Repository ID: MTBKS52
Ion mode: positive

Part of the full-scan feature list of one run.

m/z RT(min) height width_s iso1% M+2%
182.965 14.16 3.7e1 13 - -
562.556 14.16 1.0e1 5 - -
648.670 14.16 9.4e0 4 - -
245.883 14.17 2.8e1 5 - -
279.240 14.17 1.7e1 5 - -
284.921 14.18 2.4e1 7 - -
241.885 14.18 2.0e1 4 - -
165.990 14.19 1.5e1 4 - -
624.644 14.19 7.1e0 5 - -
186.982 14.20 4.1e1 17 - -
610.616 14.21 8.9e0 4 - -
154.971 14.21 1.1e1 5 - -
102.127 14.21 9.5e0 7 - -
284.916 14.22 2.2e1 6 - -
256.925 14.22 1.4e1 7 - -
417.245 14.22 9.1e0 5 - -
619.443 14.23 1.2e1 6 - -
101.968 14.23 8.1e0 2 - -
115.966 14.25 3.3e1 13 - -
125.970 14.25 9.6e0 4 - -
182.193 14.25 8.1e0 13 - -
246.883 14.26 8.4e0 5 - -
562.542 14.27 1.1e1 6 - -
443.340 14.27 1.0e1 3 - -
592.578 14.28 1.1e1 6 - -
576.554 14.29 1.1e1 4 - -
140.998 14.30 5.3e1 28 - -
522.508 14.30 1.3e1 2 - -
114.020 14.30 1.2e1 7 - -
113.964 14.31 2.0e1 6 - -
101.508 14.31 1.8e1 20 - -
617.430 14.31 1.1e1 5 - -
100.016 14.32 2.0e1 5 - -
178.992 14.32 1.0e1 3 - -
377.321 14.32 8.1e0 4 - -
156.992 14.32 1.4e1 5 - -
596.622 14.32 9.1e0 3 - -
618.611 14.32 7.1e0 4 - -
630.613 14.32 7.1e0 4 - -
110.020 14.33 2.5e1 26 - -
241.893 14.33 2.4e1 4 - -
389.819 14.33 7.6e0 4 - -
149.028 14.34 8.1e0 5 - -
245.886 14.35 2.7e1 11 - -
125.968 14.35 1.3e1 8 - -
183.963 14.35 8.1e0 7 - -
638.653 14.36 9.4e0 3 - -
648.655 14.36 9.1e0 8 - -
422.390 14.37 1.7e1 4 - -
113.969 14.37 1.1e1 5 - -
284.919 14.38 2.5e1 3 - -
241.890 14.38 2.3e1 6 - -
182.966 14.39 3.8e1 10 - -
927.261 14.39 9.1e0 3 - -
466.435 14.40 3.0e1 7 - -
378.362 14.41 1.7e1 4 - -
564.551 14.41 1.2e1 4 - -
102.089 14.41 1.1e1 4 - -
577.560 14.41 1.0e1 4 - -
604.600 14.41 1.0e1 5 - -
145.956 14.42 3.0e1 5 - -
141.960 14.42 1.9e1 6 - -
608.622 14.42 1.2e1 5 - -
636.640 14.42 9.1e0 3 - -
588.572 14.42 9.1e0 2 - -
137.964 14.42 8.1e0 7 - -
144.987 14.43 1.9e1 5 - -
138.981 14.43 1.6e1 8 - -
453.783 14.43 1.5e1 3 - -
490.454 14.43 9.1e0 6 - -
100.013 14.43 2.3e1 8 - -
516.471 14.44 1.0e1 4 - -
115.969 14.45 3.0e1 6 - -
478.444 14.45 1.0e1 4 - -
639.198 14.45 9.1e0 5 - -
112.519 14.46 3.7e1 66 - -
245.887 14.46 2.7e1 3 - -
113.970 14.46 1.8e1 10 - -
506.462 14.46 1.2e1 5 - -
512.526 14.47 1.4e1 5 - -
470.478 14.47 1.2e1 4 - -
101.073 14.48 2.4e1 14 - -
378.357 14.48 1.2e1 4 - -
646.640 14.49 1.1e1 5 - -
101.966 14.49 8.1e0 4 - -
672.657 14.49 8.1e0 6 - -
480.457 14.49 1.9e1 14 - -
144.983 14.50 1.9e1 10 - -
165.989 14.50 1.9e1 4 - -
504.446 14.50 9.1e0 4 - -
223.993 14.51 2.9e1 4 - -
367.191 14.51 1.9e1 5 - -
102.128 14.51 1.0e1 6 - -
286.902 14.51 1.0e1 3 - -
100.956 14.52 1.2e1 10 - -
636.658 14.52 1.1e1 3 - -
245.882 14.53 3.2e1 6 - -
110.021 14.53 2.3e1 7 - -
138.972 14.53 1.1e1 4 - -
666.688 14.53 8.1e0 4 - -
519.487 14.53 8.1e0 3 - -
145.960 14.54 3.7e1 9 - -
141.961 14.54 2.2e1 3 - -
492.453 14.54 1.7e1 7 - -
506.472 14.54 1.4e1 5 - -
608.621 14.54 1.3e1 3 - -
574.545 14.54 1.2e1 4 - -
502.438 14.54 9.1e0 3 - -
534.520 14.54 1.5e1 4 - -
633.625 14.54 9.1e0 6 - -
144.988 14.55 1.7e1 6 - -
538.538 14.55 1.3e1 7 - -
510.517 14.55 1.3e1 4 - -
101.008 14.55 1.1e1 8 - -
546.506 14.56 1.2e1 3 - -
487.371 14.56 1.2e1 2 - -
650.651 14.56 1.0e1 5 - -
100.962 14.56 8.1e0 7 - -
447.254 14.57 4.3e1 6 - -
145.956 14.57 4.1e1 4 - -
141.991 14.57 4.0e1 4 - -
284.916 14.57 3.0e1 9 - -
494.483 14.57 2.2e1 4 - -
539.198 14.57 1.8e1 4 - -
564.553 14.57 1.6e1 4 - -
588.555 14.57 8.7e0 4 - -
182.966 14.58 4.4e1 10 - -
142.999 14.58 2.0e1 5 - -
632.614 14.58 1.3e1 4 - -
138.978 14.59 2.0e1 4 - -
244.894 14.59 1.2e1 3 - -
256.915 14.59 1.1e1 5 - -
578.559 14.60 1.8e1 5 - -
524.527 14.60 1.8e1 9 - -
594.601 14.60 1.4e1 4 - -
114.016 14.60 1.2e1 2 - -
178.996 14.60 8.1e0 5 - -
699.645 14.60 7.1e0 4 - -
447.261 14.60 5.5e1 6 - -
466.447 14.60 2.3e1 5 - -
526.536 14.60 1.9e1 4 - -
510.511 14.60 1.8e1 7 - -
580.595 14.60 1.6e1 2 - -
520.495 14.60 1.3e1 4 - -
223.991 14.61 2.6e1 7 - -
560.531 14.61 1.1e1 4 - -
250.869 14.61 8.1e0 3 - -
592.588 14.62 2.0e1 7 - -
566.573 14.62 2.0e1 4 - -
110.020 14.62 1.9e1 10 - -
141.985 14.63 5.2e1 10 - -
606.599 14.63 1.7e1 6 - -
257.263 14.63 8.1e0 5 - -
241.890 14.64 2.7e1 5 - -
576.556 14.64 1.7e1 8 - -
518.481 14.64 1.5e1 8 - -
498.510 14.64 1.0e1 4 - -
456.468 14.65 1.1e1 4 - -
519.494 14.65 1.0e1 7 - -
481.453 14.65 8.1e0 3 - -
662.675 14.65 1.7e1 4 - -
101.512 14.65 1.6e1 7 - -
508.485 14.65 1.6e1 5 - -
553.535 14.65 9.1e0 4 - -
512.409 14.65 8.1e0 5 - -
632.622 14.66 1.8e1 7 - -
616.592 14.66 1.2e1 6 - -
506.470 14.67 1.5e1 3 - -
654.335 14.68 2.0e1 5 - -
578.585 14.69 2.1e1 5 - -
534.515 14.69 2.0e1 4 - -
505.269 14.69 1.9e1 6 - -
102.128 14.69 1.0e1 9 - -
594.605 14.70 1.8e1 2 - -
554.572 14.70 1.6e1 6 - -
117.960 14.70 1.1e1 5 - -
648.652 14.71 1.6e1 3 - -
286.917 14.71 1.6e1 4 - -
588.569 14.71 1.3e1 5 - -
639.154 14.71 8.1e0 4 - -
284.911 14.71 2.5e1 6 - -
550.544 14.71 1.7e1 4 - -
662.686 14.71 1.7e1 2 - -
245.885 14.72 3.9e1 10 - -
520.496 14.72 2.3e1 5 - -
636.652 14.72 1.6e1 5 - -
584.487 14.72 1.0e1 7 - -
423.378 14.72 8.0e0 4 - -
188.976 14.72 7.1e0 3 - -
593.577 14.73 1.6e1 4 - -
484.491 14.73 1.1e1 6 - -
178.988 14.73 1.0e1 3 - -
101.011 14.74 1.8e1 9 - -
576.549 14.74 1.5e1 7 - -
114.017 14.74 1.3e1 14 - -
186.986 14.75 4.1e1 7 - -
638.660 14.75 1.2e1 3 - -
521.494 14.75 9.2e0 8 - -
507.282 14.75 8.1e0 3 - -
165.992 14.76 2.5e1 4 - -
